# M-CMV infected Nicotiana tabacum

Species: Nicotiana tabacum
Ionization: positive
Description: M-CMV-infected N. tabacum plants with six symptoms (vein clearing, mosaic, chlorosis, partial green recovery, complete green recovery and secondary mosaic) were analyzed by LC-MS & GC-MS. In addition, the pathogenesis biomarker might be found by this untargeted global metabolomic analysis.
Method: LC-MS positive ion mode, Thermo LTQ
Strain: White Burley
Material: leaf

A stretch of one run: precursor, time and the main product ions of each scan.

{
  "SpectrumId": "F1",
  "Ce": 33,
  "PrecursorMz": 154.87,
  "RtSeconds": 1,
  "ions": [[136.88,1.00],[135.87,0.57],[108.96,0.14],[109.93,0.11],[155.02,0.06],[137.96,0.06],[127.02,0.06],[125.97,0.05],[95.03,0.04],[122.86,0.03],[107.90,0.03],[110.84,0.02],[121.91,0.02],[99.04,0.02]]
}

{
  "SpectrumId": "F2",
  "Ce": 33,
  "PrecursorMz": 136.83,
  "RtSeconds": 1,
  "ions": [[118.70,1.00],[136.89,0.03],[117.72,0.02]]
}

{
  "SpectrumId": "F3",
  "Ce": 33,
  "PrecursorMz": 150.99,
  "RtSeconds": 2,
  "ions": [[132.98,1.00],[122.96,0.49],[131.95,0.19],[151.01,0.19],[122.06,0.06],[123.94,0.05],[107.04,0.02]]
}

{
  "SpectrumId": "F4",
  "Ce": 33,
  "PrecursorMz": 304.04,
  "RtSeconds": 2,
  "ions": [[286.95,1.00],[199.04,0.23],[286.33,0.23]]
}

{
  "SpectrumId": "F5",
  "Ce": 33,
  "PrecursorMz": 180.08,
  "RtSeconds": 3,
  "ions": [[163.04,1.00],[132.98,0.72],[134.05,0.69],[161.99,0.17],[132.19,0.16],[135.02,0.15],[160.91,0.14],[146.79,0.09],[150.92,0.05],[122.88,0.04],[152.00,0.03],[180.08,0.03]]
}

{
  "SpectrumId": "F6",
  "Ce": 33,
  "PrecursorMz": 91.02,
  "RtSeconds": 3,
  "ions": [[90.81,1.00],[72.99,0.15],[71.99,0.01]]
}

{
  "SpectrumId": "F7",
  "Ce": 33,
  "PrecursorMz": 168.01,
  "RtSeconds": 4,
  "ions": [[149.86,1.00],[150.96,0.86],[121.06,0.53],[149.04,0.52],[122.05,0.30],[140.14,0.24],[139.00,0.14],[123.05,0.10],[134.91,0.08],[84.89,0.06],[131.12,0.06],[132.04,0.05],[130.12,0.04],[168.03,0.04]]
}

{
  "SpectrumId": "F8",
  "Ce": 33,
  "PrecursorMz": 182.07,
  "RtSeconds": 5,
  "ions": [[133.96,1.00],[132.91,0.46],[134.99,0.41],[163.77,0.29],[135.91,0.06],[164.92,0.03],[161.98,0.03],[160.96,0.02],[104.95,0.02]]
}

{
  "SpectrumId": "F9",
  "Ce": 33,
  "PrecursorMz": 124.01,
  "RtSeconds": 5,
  "ions": [[106.98,1.00],[123.96,0.64],[67.97,0.05],[106.00,0.05],[78.91,0.03],[94.94,0.03]]
}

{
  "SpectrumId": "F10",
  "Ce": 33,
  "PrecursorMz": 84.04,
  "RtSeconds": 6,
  "ions": [[83.90,1.00],[82.96,0.05]]
}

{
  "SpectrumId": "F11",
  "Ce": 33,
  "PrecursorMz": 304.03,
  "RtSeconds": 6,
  "ions": [[286.97,1.00],[199.11,0.23],[286.37,0.22],[285.34,0.03]]
}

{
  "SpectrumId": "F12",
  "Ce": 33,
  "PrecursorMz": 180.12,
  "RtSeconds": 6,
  "ions": [[133.94,1.00],[163.05,0.96],[132.89,0.81],[162.12,0.25],[135.06,0.23],[161.05,0.13],[131.94,0.11],[151.13,0.05],[146.92,0.05],[123.01,0.04],[180.05,0.03],[152.11,0.02],[145.08,0.02]]
}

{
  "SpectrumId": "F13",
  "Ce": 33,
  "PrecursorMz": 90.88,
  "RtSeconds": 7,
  "ions": [[90.91,1.00],[72.94,0.18],[61.84,0.02],[73.88,0.01]]
}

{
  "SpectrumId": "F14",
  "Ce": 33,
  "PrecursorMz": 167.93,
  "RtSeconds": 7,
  "ions": [[149.93,1.00],[149.07,0.52],[151.14,0.49],[120.85,0.47],[121.93,0.25],[140.04,0.22],[138.99,0.10],[134.90,0.08],[122.98,0.05],[129.97,0.03],[132.00,0.03],[167.87,0.03],[84.97,0.03],[136.02,0.03]]
}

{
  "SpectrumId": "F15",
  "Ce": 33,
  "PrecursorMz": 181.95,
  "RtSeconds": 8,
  "ions": [[133.99,1.00],[133.11,0.58],[134.94,0.42],[163.95,0.23],[163.19,0.10],[136.04,0.06],[162.09,0.05],[165.14,0.04],[161.02,0.02]]
}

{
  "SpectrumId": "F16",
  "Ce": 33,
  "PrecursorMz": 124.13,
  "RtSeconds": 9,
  "ions": [[106.96,1.00],[123.95,0.65],[67.84,0.08],[105.83,0.05],[94.92,0.04],[78.92,0.03]]
}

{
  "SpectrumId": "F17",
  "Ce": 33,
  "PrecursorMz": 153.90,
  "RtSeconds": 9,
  "ions": [[135.77,1.00],[134.90,0.23],[106.92,0.07],[109.06,0.06],[125.08,0.05],[153.98,0.04],[137.00,0.03],[121.00,0.02],[94.88,0.02]]
}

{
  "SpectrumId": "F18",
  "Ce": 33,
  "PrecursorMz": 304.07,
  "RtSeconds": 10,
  "ions": [[286.84,1.00],[199.15,0.17],[286.09,0.07],[285.25,0.03],[111.02,0.02]]
}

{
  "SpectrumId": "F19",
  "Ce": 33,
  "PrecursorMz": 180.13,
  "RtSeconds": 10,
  "ions": [[134.02,1.00],[163.01,0.95],[133.06,0.78],[135.07,0.23],[161.91,0.14],[132.13,0.12],[160.97,0.11],[150.91,0.04],[123.06,0.04],[146.87,0.03],[179.99,0.02],[152.01,0.02]]
}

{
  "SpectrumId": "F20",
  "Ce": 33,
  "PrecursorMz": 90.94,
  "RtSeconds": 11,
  "ions": [[90.83,1.00],[72.85,0.20],[61.91,0.01]]
}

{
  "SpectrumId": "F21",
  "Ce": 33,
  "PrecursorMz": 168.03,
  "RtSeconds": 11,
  "ions": [[149.91,1.00],[151.03,0.40],[121.00,0.29],[148.92,0.22],[122.02,0.17],[140.09,0.13],[138.99,0.06],[123.08,0.05],[134.86,0.04],[167.99,0.03],[131.22,0.03],[138.37,0.02]]
}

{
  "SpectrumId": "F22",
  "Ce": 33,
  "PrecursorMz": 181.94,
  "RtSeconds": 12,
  "ions": [[134.05,1.00],[133.07,0.47],[135.03,0.42],[163.91,0.24],[163.03,0.08],[136.16,0.05],[165.01,0.03],[161.99,0.03]]
}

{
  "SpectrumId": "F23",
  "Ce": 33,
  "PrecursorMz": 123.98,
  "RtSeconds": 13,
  "ions": [[106.95,1.00],[123.96,0.71],[106.20,0.11],[67.74,0.08],[95.11,0.04],[78.91,0.04]]
}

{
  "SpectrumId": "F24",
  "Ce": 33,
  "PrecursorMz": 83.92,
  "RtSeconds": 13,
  "ions": [[83.77,1.00],[82.78,0.04]]
}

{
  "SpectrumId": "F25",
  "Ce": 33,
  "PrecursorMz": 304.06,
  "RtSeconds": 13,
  "ions": [[286.92,1.00],[286.31,0.21],[198.95,0.19],[284.98,0.03]]
}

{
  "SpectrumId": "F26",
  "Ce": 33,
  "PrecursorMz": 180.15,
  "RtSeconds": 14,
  "ions": [[163.03,1.00],[134.07,0.92],[133.04,0.77],[135.10,0.20],[161.87,0.17],[160.95,0.09],[132.05,0.08],[150.99,0.05],[122.97,0.04],[146.75,0.04],[180.06,0.03],[152.00,0.03]]
}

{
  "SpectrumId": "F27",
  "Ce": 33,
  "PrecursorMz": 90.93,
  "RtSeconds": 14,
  "ions": [[90.85,1.00],[72.85,0.17]]
}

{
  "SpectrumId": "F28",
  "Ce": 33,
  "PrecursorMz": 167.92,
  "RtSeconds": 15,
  "ions": [[149.86,1.00],[151.12,0.50],[120.82,0.39],[148.93,0.33],[140.06,0.18],[122.02,0.17],[138.99,0.10],[134.95,0.06],[167.87,0.04],[123.01,0.03],[84.93,0.03],[83.91,0.03],[130.92,0.02],[132.02,0.02]]
}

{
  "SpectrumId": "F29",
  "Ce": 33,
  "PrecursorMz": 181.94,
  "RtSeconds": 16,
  "ions": [[133.98,1.00],[133.03,0.45],[134.95,0.36],[163.90,0.22],[163.20,0.10],[135.97,0.06],[162.10,0.04],[165.06,0.04],[149.02,0.02],[161.04,0.02]]
}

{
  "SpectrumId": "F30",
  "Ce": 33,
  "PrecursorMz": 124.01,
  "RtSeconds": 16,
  "ions": [[106.98,1.00],[123.92,0.69],[67.97,0.07],[106.05,0.06],[95.00,0.03],[78.91,0.03]]
}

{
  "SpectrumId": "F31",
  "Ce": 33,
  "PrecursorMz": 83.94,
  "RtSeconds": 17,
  "ions": [[83.88,1.00]]
}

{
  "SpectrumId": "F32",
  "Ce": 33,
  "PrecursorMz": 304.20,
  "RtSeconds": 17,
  "ions": [[286.88,1.00],[199.17,0.17],[285.40,0.02]]
}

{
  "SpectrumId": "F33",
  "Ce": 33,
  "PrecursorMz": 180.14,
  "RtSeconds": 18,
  "ions": [[162.96,1.00],[133.99,0.96],[133.02,0.67],[135.12,0.22],[161.88,0.18],[160.93,0.13],[132.04,0.10],[151.06,0.05],[180.17,0.03],[146.93,0.03],[151.98,0.03],[123.03,0.02],[135.99,0.02]]
}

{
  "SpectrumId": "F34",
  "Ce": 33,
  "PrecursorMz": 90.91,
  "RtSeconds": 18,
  "ions": [[90.86,1.00],[72.87,0.18],[61.89,0.01]]
}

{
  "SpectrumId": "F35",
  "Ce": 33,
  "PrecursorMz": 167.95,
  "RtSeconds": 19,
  "ions": [[149.95,1.00],[150.95,0.51],[121.02,0.45],[149.04,0.41],[122.15,0.20],[139.98,0.19],[138.91,0.13],[123.05,0.04],[134.99,0.04],[84.02,0.04],[85.00,0.03],[130.99,0.03],[167.93,0.03],[131.91,0.03]]
}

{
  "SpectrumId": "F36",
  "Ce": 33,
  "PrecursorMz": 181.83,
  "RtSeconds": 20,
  "ions": [[134.11,1.00],[133.07,0.54],[135.06,0.44],[163.95,0.21],[163.06,0.08],[136.03,0.05],[162.03,0.03],[165.09,0.03],[148.86,0.03]]
}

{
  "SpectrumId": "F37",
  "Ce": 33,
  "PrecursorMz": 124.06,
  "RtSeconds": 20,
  "ions": [[107.05,1.00],[123.84,0.67],[106.16,0.07],[67.85,0.07],[94.97,0.03],[78.80,0.03],[56.86,0.02]]
}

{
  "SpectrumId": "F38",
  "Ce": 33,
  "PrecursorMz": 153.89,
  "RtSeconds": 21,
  "ions": [[135.77,1.00],[135.14,0.42],[106.93,0.09],[108.93,0.07],[136.96,0.07],[125.02,0.06],[153.90,0.05],[125.95,0.04],[94.91,0.04],[121.02,0.03],[108.00,0.02]]
}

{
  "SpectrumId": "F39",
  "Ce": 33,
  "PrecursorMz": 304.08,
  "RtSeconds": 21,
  "ions": [[286.80,1.00],[199.09,0.16],[286.05,0.08],[285.11,0.02]]
}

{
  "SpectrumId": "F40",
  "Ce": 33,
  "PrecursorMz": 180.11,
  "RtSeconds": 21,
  "ions": [[133.95,1.00],[163.09,0.96],[133.03,0.79],[162.00,0.24],[134.96,0.23],[160.96,0.14],[132.01,0.12],[123.05,0.05],[151.06,0.05],[147.06,0.03],[152.16,0.03],[180.05,0.03]]
}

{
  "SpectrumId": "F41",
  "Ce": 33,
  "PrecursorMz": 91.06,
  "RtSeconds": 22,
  "ions": [[90.98,1.00],[72.75,0.19]]
}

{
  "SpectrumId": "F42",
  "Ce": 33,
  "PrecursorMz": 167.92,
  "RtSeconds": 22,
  "ions": [[149.88,1.00],[121.00,0.53],[151.04,0.45],[149.06,0.36],[122.04,0.21],[140.08,0.20],[138.95,0.12],[134.93,0.06],[123.04,0.06],[168.03,0.05],[132.03,0.05],[131.16,0.03],[130.01,0.03],[84.86,0.03]]
}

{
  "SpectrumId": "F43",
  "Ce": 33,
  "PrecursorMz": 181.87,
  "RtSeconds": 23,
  "ions": [[134.02,1.00],[132.99,0.56],[135.01,0.45],[163.99,0.19],[163.18,0.09],[136.02,0.05],[162.07,0.04],[164.97,0.03]]
}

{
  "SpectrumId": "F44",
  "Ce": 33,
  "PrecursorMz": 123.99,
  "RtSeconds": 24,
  "ions": [[106.90,1.00],[123.94,0.66],[67.96,0.07],[105.91,0.05],[94.84,0.04],[78.96,0.03]]
}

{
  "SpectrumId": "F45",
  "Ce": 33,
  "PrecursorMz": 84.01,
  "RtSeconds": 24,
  "ions": [[83.85,1.00],[83.01,0.07]]
}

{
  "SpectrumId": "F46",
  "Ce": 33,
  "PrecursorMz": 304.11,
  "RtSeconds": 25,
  "ions": [[286.96,1.00],[199.10,0.20],[286.36,0.17],[285.28,0.03]]
}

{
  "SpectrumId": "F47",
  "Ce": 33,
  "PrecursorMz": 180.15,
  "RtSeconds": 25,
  "ions": [[163.12,1.00],[133.96,0.87],[132.98,0.70],[134.99,0.21],[162.05,0.17],[160.99,0.10],[131.97,0.10],[123.14,0.04],[150.99,0.03],[152.02,0.03],[179.99,0.03],[145.02,0.02],[135.98,0.02]]
}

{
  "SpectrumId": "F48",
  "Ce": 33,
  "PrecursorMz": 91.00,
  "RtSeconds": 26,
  "ions": [[90.94,1.00],[72.84,0.14],[61.98,0.02]]
}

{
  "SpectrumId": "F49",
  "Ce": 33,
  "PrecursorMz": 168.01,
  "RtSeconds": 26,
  "ions": [[149.87,1.00],[151.01,0.39],[120.90,0.34],[149.02,0.26],[121.86,0.19],[140.09,0.14],[139.23,0.10],[123.04,0.04],[167.99,0.04],[134.85,0.03],[124.83,0.03],[107.07,0.03],[130.02,0.02],[83.88,0.02]]
}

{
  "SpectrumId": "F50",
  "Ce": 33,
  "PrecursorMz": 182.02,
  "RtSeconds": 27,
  "ions": [[133.98,1.00],[133.00,0.47],[135.02,0.39],[163.84,0.20],[136.12,0.06],[162.91,0.05],[165.00,0.03],[161.88,0.03],[160.91,0.02],[104.99,0.02]]
}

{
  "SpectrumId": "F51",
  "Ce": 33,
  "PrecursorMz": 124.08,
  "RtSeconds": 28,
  "ions": [[106.96,1.00],[123.94,0.69],[67.88,0.07],[106.02,0.04],[94.89,0.03],[78.97,0.02],[56.86,0.02]]
}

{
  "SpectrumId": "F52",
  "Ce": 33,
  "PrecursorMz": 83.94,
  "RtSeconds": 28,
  "ions": [[83.95,1.00],[83.27,0.11]]
}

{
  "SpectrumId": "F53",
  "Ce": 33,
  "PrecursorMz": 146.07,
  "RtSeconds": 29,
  "ions": [[129.03,1.00],[71.93,0.44],[74.94,0.23],[112.02,0.13],[126.98,0.07],[146.14,0.07],[57.87,0.03]]
}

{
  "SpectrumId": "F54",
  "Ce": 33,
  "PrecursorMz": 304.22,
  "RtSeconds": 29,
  "ions": [[286.90,1.00],[199.11,0.17],[286.23,0.12]]
}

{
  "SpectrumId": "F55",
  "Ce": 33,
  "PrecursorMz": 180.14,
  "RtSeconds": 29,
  "ions": [[134.04,1.00],[162.96,0.85],[133.08,0.84],[135.06,0.21],[161.99,0.18],[132.13,0.13],[160.91,0.10],[150.92,0.04],[123.08,0.03],[146.91,0.03],[180.08,0.03],[151.98,0.02]]
}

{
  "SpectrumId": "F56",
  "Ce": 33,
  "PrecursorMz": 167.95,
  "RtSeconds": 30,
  "ions": [[149.91,1.00],[120.99,0.51],[150.95,0.44],[148.95,0.41],[122.04,0.23],[140.07,0.17],[138.90,0.10],[134.94,0.04],[123.07,0.04],[168.14,0.04],[131.04,0.04],[125.10,0.03],[138.27,0.03],[130.06,0.02]]
}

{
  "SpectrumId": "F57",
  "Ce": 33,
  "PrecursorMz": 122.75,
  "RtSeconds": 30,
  "ions": [[104.77,1.00],[123.02,0.32],[94.95,0.02]]
}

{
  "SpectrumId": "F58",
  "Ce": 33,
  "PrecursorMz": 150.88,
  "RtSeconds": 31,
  "ions": [[132.83,1.00],[151.06,0.07],[122.99,0.04],[131.97,0.03]]
}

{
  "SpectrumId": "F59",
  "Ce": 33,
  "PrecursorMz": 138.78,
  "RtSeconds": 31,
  "ions": [[120.90,1.00],[139.10,0.37],[119.90,0.19],[129.50,0.12],[68.80,0.09],[95.07,0.09],[92.86,0.08],[110.94,0.07],[96.49,0.05],[109.97,0.05],[130.13,0.04],[94.15,0.03],[101.00,0.02],[108.86,0.02]]
}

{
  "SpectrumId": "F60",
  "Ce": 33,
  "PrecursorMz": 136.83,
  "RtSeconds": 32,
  "ions": [[136.98,1.00],[118.91,0.60],[117.82,0.58],[92.97,0.39],[108.98,0.21],[94.92,0.09],[107.83,0.08],[89.93,0.07],[80.91,0.06],[99.88,0.05],[91.04,0.04],[105.03,0.04],[102.65,0.04],[88.88,0.03]]
}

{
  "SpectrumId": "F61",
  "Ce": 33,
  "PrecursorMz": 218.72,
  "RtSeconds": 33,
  "ions": [[200.82,1.00],[218.75,0.48]]
}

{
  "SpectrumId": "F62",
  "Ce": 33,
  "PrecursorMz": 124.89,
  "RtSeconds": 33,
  "ions": [[106.87,1.00],[124.90,0.91],[105.83,0.19],[97.09,0.07],[115.80,0.05],[81.86,0.04],[80.88,0.04],[96.27,0.03],[92.88,0.02]]
}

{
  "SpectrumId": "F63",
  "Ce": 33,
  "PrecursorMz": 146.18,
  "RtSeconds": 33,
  "ions": [[129.02,1.00],[71.84,0.45],[74.88,0.23],[111.92,0.13],[114.92,0.07],[146.19,0.06],[57.98,0.04],[126.91,0.03],[100.87,0.02]]
}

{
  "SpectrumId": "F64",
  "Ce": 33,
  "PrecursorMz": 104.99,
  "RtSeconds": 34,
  "ions": [[86.75,1.00],[104.86,0.44]]
}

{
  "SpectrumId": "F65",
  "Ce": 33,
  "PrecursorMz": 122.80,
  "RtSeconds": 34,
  "ions": [[104.88,1.00],[122.96,0.06]]
}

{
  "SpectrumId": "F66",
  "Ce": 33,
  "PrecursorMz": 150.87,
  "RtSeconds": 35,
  "ions": [[132.74,1.00],[150.87,0.06],[123.08,0.03]]
}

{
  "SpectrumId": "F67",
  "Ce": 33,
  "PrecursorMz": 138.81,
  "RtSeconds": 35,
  "ions": [[120.78,1.00],[119.79,0.28],[139.06,0.16],[94.97,0.06],[92.94,0.04],[129.54,0.04],[111.00,0.03],[109.99,0.02],[68.83,0.02]]
}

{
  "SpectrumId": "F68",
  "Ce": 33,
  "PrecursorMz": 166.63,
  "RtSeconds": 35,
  "ions": [[148.04,1.00],[149.01,0.92],[138.89,0.21],[120.14,0.21],[101.88,0.21],[121.03,0.20],[123.00,0.15],[138.01,0.11],[166.95,0.10],[134.87,0.07],[133.82,0.07],[101.26,0.06],[150.19,0.04],[146.94,0.03]]
}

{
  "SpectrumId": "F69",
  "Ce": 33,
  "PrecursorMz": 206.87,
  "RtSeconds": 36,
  "ions": [[122.85,1.00]]
}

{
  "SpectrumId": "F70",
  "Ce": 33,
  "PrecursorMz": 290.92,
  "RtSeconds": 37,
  "ions": [[206.85,1.00]]
}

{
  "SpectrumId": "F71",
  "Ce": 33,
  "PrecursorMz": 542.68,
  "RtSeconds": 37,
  "ions": [[458.72,1.00],[290.90,0.18],[374.84,0.07]]
}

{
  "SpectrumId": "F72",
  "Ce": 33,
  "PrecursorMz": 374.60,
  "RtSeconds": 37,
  "ions": [[290.83,1.00],[206.98,0.02]]
}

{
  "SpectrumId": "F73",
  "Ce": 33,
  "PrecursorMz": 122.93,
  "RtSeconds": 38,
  "ions": [[122.93,1.00]]
}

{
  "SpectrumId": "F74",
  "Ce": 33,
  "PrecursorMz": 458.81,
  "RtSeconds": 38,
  "ions": [[290.80,1.00],[374.77,0.18],[206.92,0.15],[374.12,0.03]]
}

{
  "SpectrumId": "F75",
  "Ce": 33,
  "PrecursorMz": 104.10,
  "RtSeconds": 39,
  "ions": [[103.96,1.00]]
}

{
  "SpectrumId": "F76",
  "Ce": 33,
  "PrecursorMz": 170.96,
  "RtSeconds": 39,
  "ions": [[124.03,1.00],[153.92,0.78],[108.97,0.25],[153.01,0.18],[126.04,0.18],[125.10,0.12],[151.94,0.05],[154.88,0.05],[142.28,0.04],[56.80,0.02]]
}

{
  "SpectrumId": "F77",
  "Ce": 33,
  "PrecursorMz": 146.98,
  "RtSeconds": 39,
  "ions": [[129.96,1.00]]
}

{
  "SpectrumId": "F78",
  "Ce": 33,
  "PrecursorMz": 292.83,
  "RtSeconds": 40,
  "ions": [[146.97,1.00],[130.04,0.08],[105.95,0.03]]
}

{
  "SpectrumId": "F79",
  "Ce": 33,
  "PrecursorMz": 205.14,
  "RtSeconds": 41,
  "ions": [[187.14,1.00],[170.07,0.41],[186.22,0.12],[168.96,0.06],[187.90,0.05]]
}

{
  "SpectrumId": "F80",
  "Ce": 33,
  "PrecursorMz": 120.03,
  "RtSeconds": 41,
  "ions": [[101.79,1.00],[73.86,0.90],[119.95,0.54]]
}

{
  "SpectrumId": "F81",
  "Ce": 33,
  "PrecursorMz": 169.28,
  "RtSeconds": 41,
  "ions": [[77.83,1.00],[152.00,0.95],[73.78,0.35],[151.12,0.22],[141.05,0.16],[122.90,0.10],[133.97,0.07],[55.96,0.05],[102.02,0.05],[150.12,0.04],[122.12,0.03]]
}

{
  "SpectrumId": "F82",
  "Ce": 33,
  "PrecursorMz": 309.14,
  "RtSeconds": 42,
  "ions": [[291.16,1.00],[273.15,0.21],[274.14,0.02]]
}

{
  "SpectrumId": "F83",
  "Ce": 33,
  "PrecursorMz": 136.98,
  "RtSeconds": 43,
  "ions": [[118.95,1.00],[90.89,0.34],[108.92,0.14],[137.16,0.07],[108.18,0.03],[93.02,0.03]]
}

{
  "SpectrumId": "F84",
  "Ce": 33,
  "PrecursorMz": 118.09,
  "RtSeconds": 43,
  "ions": [[118.01,1.00],[99.85,0.34],[86.91,0.12],[100.94,0.02]]
}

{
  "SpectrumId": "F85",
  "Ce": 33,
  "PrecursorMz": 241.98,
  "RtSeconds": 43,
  "ions": [[79.85,1.00],[223.14,0.03]]
}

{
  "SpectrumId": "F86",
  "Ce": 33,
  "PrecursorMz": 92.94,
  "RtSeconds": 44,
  "ions": [[74.80,1.00],[92.88,0.54],[56.93,0.11]]
}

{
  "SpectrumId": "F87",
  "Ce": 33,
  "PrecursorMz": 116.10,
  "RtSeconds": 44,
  "ions": [[115.93,1.00],[69.90,0.39],[96.86,0.01]]
}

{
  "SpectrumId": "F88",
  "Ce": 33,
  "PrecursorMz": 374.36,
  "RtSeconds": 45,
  "ions": [[339.28,1.00],[338.47,0.39],[357.06,0.07],[170.05,0.06],[337.70,0.04],[356.11,0.04],[169.37,0.03]]
}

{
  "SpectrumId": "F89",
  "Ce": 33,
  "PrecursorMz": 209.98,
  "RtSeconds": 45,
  "ions": [[193.08,1.00]]
}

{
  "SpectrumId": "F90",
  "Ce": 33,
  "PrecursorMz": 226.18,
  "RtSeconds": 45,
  "ions": [[123.81,1.00],[103.03,0.20],[124.95,0.06]]
}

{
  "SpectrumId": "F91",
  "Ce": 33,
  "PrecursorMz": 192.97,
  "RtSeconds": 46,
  "ions": [[146.91,1.00],[156.93,0.84],[174.82,0.15],[164.71,0.09],[139.04,0.05],[129.01,0.04]]
}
